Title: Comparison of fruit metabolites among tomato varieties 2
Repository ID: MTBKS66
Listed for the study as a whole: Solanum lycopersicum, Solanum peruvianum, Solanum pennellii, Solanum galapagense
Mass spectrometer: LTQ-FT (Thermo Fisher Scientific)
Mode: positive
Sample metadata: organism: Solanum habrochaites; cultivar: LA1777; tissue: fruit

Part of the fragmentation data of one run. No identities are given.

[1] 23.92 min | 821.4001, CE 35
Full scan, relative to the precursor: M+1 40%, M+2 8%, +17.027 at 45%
strong [over 10%]: 303.330 / 444.136 / 448.334 / 555.426 / 567.447 / 573.195 / 592.683 / 609.438 / 631.352 / 682.487 / 692.421 / 703.574 / 713.280 / 721.532 / 724.454 / 725.469 / 738.750 / 781.154 / 789.240 / 790.044 / 803.220 / 804.645.

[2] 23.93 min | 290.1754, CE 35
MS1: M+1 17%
strong [over 10%]: 123.053 / 146.936 / 164.039 / 171.069 / 176.947 / 186.075 / 204.137 / 205.067 / 207.867 / 225.032 / 227.766 / 234.191 / 246.035 / 248.084 / 249.244 / 254.111 / 260.106 / 261.959 / 272.209 / 273.115 / 276.253. weak [up to 10%]: 189.148.

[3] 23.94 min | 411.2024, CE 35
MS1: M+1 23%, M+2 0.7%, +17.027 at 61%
strong [over 10%]: 136.014 / 163.970 / 202.967 / 249.219 / 263.327 / 289.309 / 308.324 / 311.196 / 321.208 / 337.323 / 354.729 / 367.359 / 375.227 / 379.223 / 393.214 / 396.094. weak [up to 10%]: 191.238 / 223.227 / 267.010 / 297.183 / 335.141 / 384.425.

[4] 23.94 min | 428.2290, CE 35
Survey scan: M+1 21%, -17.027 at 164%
strong [over 10%]: 249.141 / 410.919. weak [up to 10%]: 296.209 / 410.157.

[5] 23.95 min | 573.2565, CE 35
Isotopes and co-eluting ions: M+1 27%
strong [over 10%]: 249.153 / 311.304 / 368.160 / 402.900 / 410.662 / 448.256 / 454.542 / 458.668 / 466.311 / 483.300 / 508.211 / 509.371 / 520.706 / 528.846 / 536.201 / 537.147 / 538.582 / 543.593 / 546.237 / 554.523 / 555.373 / 556.404.

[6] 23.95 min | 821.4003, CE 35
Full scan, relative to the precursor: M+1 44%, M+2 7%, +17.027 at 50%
strong [over 10%]: 474.347 / 483.381 / 555.697 / 667.228 / 668.253 / 682.331 / 703.049 / 710.423 / 722.363 / 724.182 / 724.985 / 730.183 / 737.743 / 739.048 / 767.100 / 777.505 / 780.299 / 788.402 / 789.248 / 798.983 / 803.119 / 803.760.

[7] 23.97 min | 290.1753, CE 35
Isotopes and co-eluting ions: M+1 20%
strong [over 10%]: 84.073 / 126.115 / 127.143 / 142.964 / 159.947 / 189.210 / 217.111 / 220.078 / 228.075 / 233.107 / 246.229 / 249.141 / 262.178 / 272.046 / 273.215. weak [up to 10%]: 168.205 / 190.147 / 204.142 / 235.044 / 244.044 / 254.225 / 267.137.

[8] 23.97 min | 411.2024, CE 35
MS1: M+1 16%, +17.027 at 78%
strong [over 10%]: 136.152 / 225.241 / 231.134 / 249.267 / 297.282 / 337.227 / 343.018 / 379.282 / 383.139 / 388.244 / 393.114. weak [up to 10%]: 164.118 / 222.939 / 301.142 / 319.242 / 320.384 / 333.045 / 363.904 / 364.957 / 374.949.

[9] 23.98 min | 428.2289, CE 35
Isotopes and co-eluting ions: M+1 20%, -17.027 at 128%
strong [over 10%]: 231.194 / 249.115 / 296.206 / 368.059 / 410.122 / 410.839 / 414.800. weak [up to 10%]: 267.247 / 280.958 / 323.976 / 348.065 / 384.145 / 396.187 / 400.358 / 413.275.

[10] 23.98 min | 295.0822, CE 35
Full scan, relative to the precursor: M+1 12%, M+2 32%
strong [over 10%]: 196.081 / 249.095 / 278.002. weak [up to 10%]: 176.107 / 219.973 / 250.185 / 275.178.

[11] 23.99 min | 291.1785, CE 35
strong [over 10%]: 217.085 / 233.222 / 245.172 / 247.179 / 255.303 / 273.119 / 274.210. weak [up to 10%]: 91.036 / 109.092 / 135.165 / 145.148 / 147.066 / 163.137 / 177.057 / 178.056 / 192.184 / 203.034 / 213.072 / 219.155 / 269.820 / 282.176.

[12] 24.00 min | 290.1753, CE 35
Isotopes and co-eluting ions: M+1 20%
strong [over 10%]: 83.999 / 152.081 / 175.976 / 203.995 / 223.998 / 235.221 / 244.102 / 248.941 / 272.159 / 273.161 / 276.212 / 281.174. weak [up to 10%]: 150.035 / 168.041 / 179.194 / 190.146 / 217.212 / 245.078 / 254.113 / 258.135 / 260.157 / 260.966.

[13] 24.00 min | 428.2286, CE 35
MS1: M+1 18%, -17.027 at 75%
strong [over 10%]: 231.216 / 249.231 / 296.176 / 368.116 / 410.409 / 419.055. weak [up to 10%]: 242.128 / 266.078 / 284.347 / 291.061 / 333.305 / 413.421.

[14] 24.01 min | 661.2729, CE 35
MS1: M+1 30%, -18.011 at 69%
strong [over 10%]: 215.230 / 233.054 / 281.034 / 297.190 / 337.068 / 381.371 / 409.329 / 412.865 / 429.084 / 470.367 / 472.927 / 498.988 / 564.357 / 581.301 / 599.143 / 607.299 / 615.132 / 624.833 / 627.181 / 629.320 / 643.344 / 645.977.

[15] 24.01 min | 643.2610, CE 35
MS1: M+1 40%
strong [over 10%]: 455.170 / 611.209 / 625.276. weak [up to 10%]: 413.180 / 430.756 / 450.237 / 463.295 / 478.330 / 583.230 / 615.294.

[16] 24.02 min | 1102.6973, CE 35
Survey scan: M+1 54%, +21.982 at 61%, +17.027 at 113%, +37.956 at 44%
strong [over 10%]: 485.332 / 486.266 / 647.239 / 648.388 / 665.360 / 666.397 / 892.352 / 893.265 / 1044.439 / 1084.613. weak [up to 10%]: 339.152 / 340.397 / 487.377 / 504.504 / 514.239 / 599.104 / 607.309 / 608.210 / 835.347 / 860.418 / 971.579 / 989.547.

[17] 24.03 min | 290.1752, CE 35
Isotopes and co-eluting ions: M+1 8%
strong [over 10%]: 171.174 / 185.042 / 200.124 / 209.135 / 222.219 / 228.101 / 246.231 / 248.176 / 249.105 / 259.796 / 262.248 / 262.982 / 272.222 / 273.053. weak [up to 10%]: 123.067 / 199.195 / 213.091 / 234.198 / 244.227 / 255.030 / 260.926 / 266.984.

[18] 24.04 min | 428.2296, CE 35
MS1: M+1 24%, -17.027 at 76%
strong [over 10%]: 231.167 / 238.240 / 249.084 / 268.049 / 296.340 / 321.869 / 338.016 / 367.936 / 384.381 / 410.125 / 410.785 / 418.810. weak [up to 10%]: 170.052 / 208.140 / 246.961 / 297.800 / 299.260 / 303.340 / 307.059 / 327.686 / 340.130 / 404.828.

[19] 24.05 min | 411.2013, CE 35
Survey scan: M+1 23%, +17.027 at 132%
strong [over 10%]: 249.227 / 273.169 / 289.191 / 293.148 / 307.779 / 327.089 / 342.829 / 347.313 / 357.421 / 376.210 / 383.169 / 387.788 / 393.195 / 400.362. weak [up to 10%]: 211.215 / 230.958 / 259.075 / 265.314 / 290.834 / 306.982 / 365.161 / 368.918.

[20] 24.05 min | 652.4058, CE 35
strong [over 10%]: 592.364. weak [up to 10%]: 412.374 / 430.317.

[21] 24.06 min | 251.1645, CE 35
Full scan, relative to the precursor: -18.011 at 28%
strong [over 10%]: 117.141 / 153.175 / 157.024 / 175.212 / 192.988 / 205.128 / 215.031 / 223.087 / 232.978 / 233.994. weak [up to 10%]: 135.178 / 149.023 / 159.128 / 187.101 / 191.225 / 209.069 / 221.097 / 224.284 / 240.113.

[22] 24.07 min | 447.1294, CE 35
strong [over 10%]: 272.988 / 285.205 / 291.162 / 311.015 / 317.663 / 346.867 / 355.312 / 368.207 / 411.431 / 425.951 / 428.404 / 429.304 / 438.394. weak [up to 10%]: 173.215 / 199.177 / 230.810 / 255.301 / 293.095 / 309.893 / 318.359 / 366.264 / 369.251.

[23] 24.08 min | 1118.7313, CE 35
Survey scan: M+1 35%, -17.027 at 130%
strong [over 10%]: 378.265 / 392.314 / 590.656 / 754.577 / 857.986 / 956.411 / 1022.392 / 1028.407 / 1064.767 / 1072.225 / 1100.666.

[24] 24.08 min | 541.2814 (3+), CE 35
strong [over 10%]: 491.294 / 736.553. weak [up to 10%]: 497.813 / 509.805 / 525.594 / 680.017.

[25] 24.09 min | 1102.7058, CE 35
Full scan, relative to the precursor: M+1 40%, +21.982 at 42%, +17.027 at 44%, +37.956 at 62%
strong [over 10%]: 485.367 / 486.312 / 607.284 / 647.335 / 648.387 / 665.196 / 666.287 / 971.467 / 1044.305 / 1084.631. weak [up to 10%]: 339.241 / 391.326 / 504.167 / 505.343 / 599.354 / 608.224 / 892.459 / 893.400.

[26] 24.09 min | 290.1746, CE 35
strong [over 10%]: 119.110 / 168.204 / 177.107 / 179.173 / 195.082 / 209.869 / 213.265 / 231.180 / 238.230 / 248.167 / 262.240 / 272.300 / 273.236. weak [up to 10%]: 150.171 / 157.867 / 160.159 / 161.204 / 173.050 / 204.114 / 206.078 / 233.840 / 247.160.

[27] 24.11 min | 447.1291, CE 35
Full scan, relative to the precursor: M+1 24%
strong [over 10%]: 230.953 / 267.206 / 273.057 / 280.177 / 285.100 / 302.854 / 315.201 / 319.092 / 323.067 / 355.150 / 360.011 / 365.892 / 372.204 / 387.178 / 403.023 / 410.262 / 411.295 / 418.905 / 429.399 / 430.505 / 433.674 / 438.415.

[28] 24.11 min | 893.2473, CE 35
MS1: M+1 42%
strong [over 10%]: 325.175 / 476.533 / 567.035 / 569.404 / 675.151 / 689.397 / 692.843 / 701.642 / 713.057 / 729.159 / 760.150 / 810.497 / 812.299 / 841.766 / 848.398 / 861.152 / 875.434. weak [up to 10%]: 788.421 / 849.456 / 876.445.

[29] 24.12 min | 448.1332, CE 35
strong [over 10%]: 146.079 / 167.207 / 195.139 / 236.188 / 253.229 / 255.039 / 288.073 / 356.237 / 370.362 / 374.071 / 383.917 / 388.313 / 389.287 / 391.826 / 395.862 / 430.400 / 431.887 / 439.118 / 439.863. weak [up to 10%]: 199.187 / 390.097 / 412.682.

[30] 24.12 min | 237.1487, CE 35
strong [over 10%]: 86.091 / 87.085 / 219.083. weak [up to 10%]: 88.082.
